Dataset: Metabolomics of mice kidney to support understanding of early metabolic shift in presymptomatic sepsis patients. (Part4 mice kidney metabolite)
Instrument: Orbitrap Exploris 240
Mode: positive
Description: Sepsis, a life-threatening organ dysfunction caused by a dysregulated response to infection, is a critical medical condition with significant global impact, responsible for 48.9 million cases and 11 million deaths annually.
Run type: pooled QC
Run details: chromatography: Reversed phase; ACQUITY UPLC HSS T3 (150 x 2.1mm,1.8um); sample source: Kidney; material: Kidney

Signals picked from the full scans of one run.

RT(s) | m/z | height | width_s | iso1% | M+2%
364 | 257.093 | 4.9e5 | 3 | - | -
364 | 570.349 | 4.7e5 | 3 | - | -
364 | 306.179 | 4.1e5 | 3 | - | -
364 | 501.339 | 4.1e5 | 3 | - | -
364 | 428.274 | 3.9e5 | 3 | - | -
364 | 430.302 | 3.9e5 | 4 | - | -
364 | 421.219 | 3.8e5 | 3 | - | -
364 | 415.254 | 3.7e5 | 3 | - | -
364 | 553.299 | 3.4e5 | 3 | - | -
364 | 313.186 | 3.2e5 | 5 | - | -
364 | 771.155 | 3.0e5 | 3 | - | -
364 | 743.061 | 2.7e5 | 3 | - | -
364 | 398.738 | 2.5e5 | 3 | - | -
364 | 432.244 | 2.3e5 | 3 | - | -
364 | 260.160 | 1.2e6 | 3 | - | -
364 | 822.736 | 1.0e6 | 3 | 116 | -
364 | 275.100 | 6.6e5 | 3 | - | -
364 | 617.554 | 5.5e5 | 3 | - | -
364 | 597.763 | 5.2e5 | 3 | - | -
364 | 453.258 | 5.1e5 | 3 | 49 | -
364 | 536.828 | 4.7e5 | 3 | 59 | -
364 | 242.150 | 4.6e5 | 3 | - | -
364 | 116.071 | 4.6e5 | 18 | - | -
364 | 643.341 | 4.2e5 | 3 | - | -
364 | 503.287 | 3.7e5 | 3 | - | -
364 | 479.296 | 2.9e5 | 4 | 54 | -
364 | 587.315 | 2.5e5 | 3 | - | -
365 | 404.921 | 1.6e6 | 3 | 67 | -
365 | 244.154 | 6.9e5 | 3 | - | -
365 | 491.259 | 5.8e5 | 3 | - | -
365 | 515.282 | 4.9e5 | 3 | - | -
365 | 700.067 | 3.7e5 | 3 | 93 | -
365 | 537.264 | 3.5e5 | 3 | - | -
365 | 592.817 | 3.0e5 | 3 | 77 | -
365 | 356.211 | 2.5e5 | 3 | - | -
365 | 513.310 | 2.3e5 | 3 | - | -
366 | 386.719 | 1.3e6 | 3 | 29 | -
366 | 656.392 | 1.2e6 | 3 | 67 | -
366 | 574.831 | 1.2e6 | 3 | 74 | -
366 | 302.111 | 1.1e6 | 3 | - | -
366 | 584.304 | 9.0e5 | 3 | - | -
366 | 511.250 | 8.1e5 | 3 | 46 | -
366 | 352.187 | 7.0e5 | 3 | 15 | -
366 | 263.103 | 5.5e5 | 3 | - | -
366 | 605.693 | 5.5e5 | 3 | 114 | -
366 | 361.209 | 4.7e5 | 3 | - | -
366 | 407.266 | 4.1e5 | 4 | - | -
366 | 447.738 | 4.0e5 | 3 | 48 | -
366 | 430.266 | 3.7e5 | 3 | - | -
366 | 336.159 | 3.6e5 | 4 | - | -
366 | 347.208 | 3.3e5 | 3 | - | -
366 | 382.198 | 2.5e5 | 3 | - | -
366 | 643.373 | 2.3e5 | 3 | - | -
366 | 300.199 | 1.8e6 | 3 | 38 | -
366 | 599.391 | 1.6e6 | 4 | 37 | -
366 | 609.848 | 7.8e5 | 3 | 70 | -
366 | 571.286 | 7.2e5 | 3 | 74 | -
366 | 349.697 | 5.2e5 | 3 | - | -
366 | 614.342 | 5.0e5 | 3 | 122 | -
366 | 314.207 | 3.7e5 | 3 | - | -
366 | 529.346 | 3.6e5 | 3 | - | -
366 | 449.261 | 3.0e5 | 7 | - | -
366 | 613.330 | 2.8e5 | 3 | - | -
366 | 686.346 | 2.6e5 | 3 | - | -
366 | 646.340 | 2.2e5 | 3 | 96 | -
366 | 187.108 | 2.2e5 | 5 | - | -
367 | 359.265 | 1.6e6 | 3 | 18 | -
367 | 630.863 | 1.5e6 | 3 | 65 | -
367 | 420.911 | 1.1e6 | 3 | 63 | -
367 | 213.160 | 1.1e6 | 3 | - | -
367 | 461.334 | 1.1e6 | 2 | 26 | -
367 | 354.200 | 1.0e6 | 3 | - | -
367 | 586.339 | 5.9e5 | 3 | 86 | -
367 | 277.118 | 4.8e5 | 3 | - | -
367 | 316.127 | 3.7e5 | 3 | - | -
367 | 185.165 | 3.5e5 | 5 | - | -
367 | 223.118 | 2.8e5 | 3 | - | -
367 | 135.102 | 2.8e5 | 7 | - | -
367 | 428.773 | 2.8e5 | 7 | - | -
367 | 690.385 | 2.6e5 | 5 | - | -
367 | 254.156 | 2.5e5 | 5 | - | -
367 | 506.271 | 2.4e5 | 3 | - | -
367 | 576.039 | 2.2e5 | 3 | 59 | -
368 | 676.358 | 2.0e6 | 3 | 73 | -
368 | 502.290 | 1.7e6 | 3 | 47 | -
368 | 601.331 | 1.0e6 | 3 | 56 | -
368 | 574.329 | 7.0e5 | 3 | - | -
368 | 261.144 | 5.1e5 | 3 | - | -
368 | 322.176 | 4.4e5 | 3 | - | -
368 | 433.302 | 3.3e5 | 4 | - | -
368 | 113.096 | 2.7e5 | 4 | - | -
368 | 222.149 | 2.6e5 | 3 | - | -
368 | 290.171 | 1.6e6 | 3 | 13 | -
368 | 83.049 | 1.2e6 | 3 | - | -
368 | 223.108 | 1.2e6 | 3 | - | -
368 | 348.177 | 1.1e6 | 3 | - | -
368 | 401.251 | 8.6e5 | 3 | - | -
368 | 393.221 | 7.8e5 | 3 | - | -
368 | 408.235 | 7.2e5 | 3 | 35 | -
368 | 225.121 | 7.1e5 | 5 | - | -
368 | 158.081 | 6.9e5 | 3 | - | -
368 | 670.020 | 6.8e5 | 3 | 125 | -
368 | 484.733 | 6.6e5 | 3 | 63 | -
368 | 570.640 | 5.3e5 | 3 | - | -
368 | 507.309 | 4.7e5 | 3 | 57 | -
368 | 458.309 | 4.0e5 | 4 | 33 | -
368 | 727.374 | 3.0e5 | 3 | - | -
368 | 285.124 | 2.9e5 | 2 | - | -
368 | 656.342 | 2.6e5 | 3 | 106 | -
368 | 576.337 | 2.6e5 | 2 | - | -
369 | 474.293 | 1.9e6 | 3 | - | -
369 | 640.839 | 1.4e6 | 3 | 73 | -
369 | 585.292 | 1.4e6 | 3 | 97 | -
369 | 276.134 | 1.2e6 | 3 | - | -
369 | 314.181 | 1.1e6 | 3 | - | -
369 | 190.107 | 9.9e5 | 3 | - | -
369 | 556.831 | 9.7e5 | 3 | 50 | -
369 | 602.333 | 8.8e5 | 3 | 55 | -
369 | 297.154 | 8.8e5 | 3 | - | -
369 | 283.176 | 8.0e5 | 3 | - | -
369 | 132.102 | 6.9e5 | 4 | - | -
369 | 414.236 | 6.8e5 | 3 | 65 | -
369 | 212.089 | 6.2e5 | 3 | - | -
369 | 172.097 | 6.0e5 | 3 | - | -
369 | 563.796 | 4.0e5 | 3 | 65 | -
369 | 245.092 | 3.7e5 | 3 | - | -
369 | 656.878 | 3.7e5 | 3 | - | -
369 | 199.058 | 3.4e5 | 7 | - | -
369 | 507.245 | 3.3e5 | 4 | - | -
369 | 247.129 | 3.1e5 | 3 | - | -
369 | 366.203 | 2.6e5 | 3 | - | -
369 | 76.039 | 2.4e5 | 3 | - | -
369 | 410.191 | 2.4e5 | 3 | - | -
369 | 830.193 | 2.3e5 | 4 | - | -
369 | 288.192 | 2.2e5 | 4 | - | -
370 | 253.152 | 1.7e6 | 6 | - | -
370 | 374.169 | 1.2e6 | 3 | - | -
370 | 387.296 | 1.2e6 | 3 | - | -
370 | 227.079 | 1.2e6 | 3 | - | -
370 | 262.119 | 1.2e6 | 5 | - | -
370 | 628.360 | 1.1e6 | 3 | 56 | -
370 | 146.060 | 1.0e6 | 3 | - | -
370 | 677.390 | 1.0e6 | 3 | 109 | -
370 | 510.261 | 8.3e5 | 3 | 61 | -
370 | 433.243 | 7.3e5 | 3 | - | -
370 | 405.217 | 7.0e5 | 3 | - | -
370 | 400.201 | 6.7e5 | 3 | - | -
370 | 508.276 | 6.1e5 | 3 | - | -
370 | 336.232 | 5.9e5 | 3 | - | -
370 | 684.783 | 5.7e5 | 3 | 130 | -
370 | 283.129 | 5.0e5 | 2 | - | -
370 | 508.294 | 4.7e5 | 3 | - | -
370 | 483.315 | 4.6e5 | 3 | - | -
370 | 257.173 | 4.5e5 | 3 | - | -
370 | 713.841 | 4.4e5 | 3 | - | -
370 | 72.081 | 4.3e5 | 3 | - | -
370 | 331.198 | 4.0e5 | 6 | - | -
370 | 305.022 | 3.7e5 | 3 | - | -
370 | 159.092 | 3.6e5 | 3 | - | -
370 | 181.061 | 3.6e5 | 3 | - | -
370 | 698.731 | 3.5e5 | 3 | 151 | -
370 | 251.137 | 2.9e5 | 11 | - | -
370 | 776.365 | 2.9e5 | 3 | 88 | -
370 | 435.259 | 2.8e5 | 3 | - | -
370 | 514.090 | 2.8e5 | 3 | - | -
370 | 622.330 | 2.7e5 | 3 | 115 | -
370 | 487.240 | 2.7e5 | 3 | - | -
370 | 233.176 | 2.3e5 | 5 | - | -
370 | 324.190 | 2.2e5 | 5 | - | -
370 | 644.336 | 1.4e6 | 3 | 30 | -
370 | 368.229 | 1.3e6 | 3 | - | -
370 | 527.780 | 9.1e5 | 3 | 73 | -
370 | 554.797 | 8.4e5 | 3 | 61 | -
370 | 487.324 | 7.1e5 | 3 | 19 | -
370 | 328.732 | 6.0e5 | 3 | 31 | -
370 | 130.086 | 5.5e5 | 3 | - | -
370 | 508.544 | 5.4e5 | 3 | - | -
370 | 535.796 | 4.6e5 | 3 | 46 | -
370 | 477.328 | 3.8e5 | 4 | - | -
370 | 563.623 | 3.6e5 | 3 | 95 | -
370 | 671.352 | 3.5e5 | 3 | - | -
370 | 241.658 | 3.3e5 | 3 | - | -
370 | 482.309 | 3.0e5 | 3 | - | -
370 | 761.662 | 2.6e5 | 3 | - | -
370 | 417.737 | 2.6e5 | 3 | - | -
370 | 419.245 | 2.4e5 | 3 | - | -
371 | 269.147 | 8.7e5 | 3 | - | -
371 | 312.153 | 8.0e5 | 5 | - | -
371 | 827.407 | 6.5e5 | 3 | 105 | -
371 | 621.058 | 5.4e5 | 3 | - | -
371 | 574.617 | 4.6e5 | 3 | - | -
371 | 425.583 | 4.5e5 | 3 | - | -
371 | 415.748 | 4.1e5 | 2 | - | -
371 | 134.081 | 3.9e5 | 4 | - | -
371 | 575.768 | 3.8e5 | 3 | - | -
371 | 201.123 | 3.2e5 | 3 | - | -
371 | 336.179 | 3.1e5 | 3 | - | -
372 | 475.250 | 1.2e6 | 3 | 21 | -
372 | 117.055 | 1.1e6 | 4 | - | -
372 | 497.233 | 9.1e5 | 3 | 28 | -
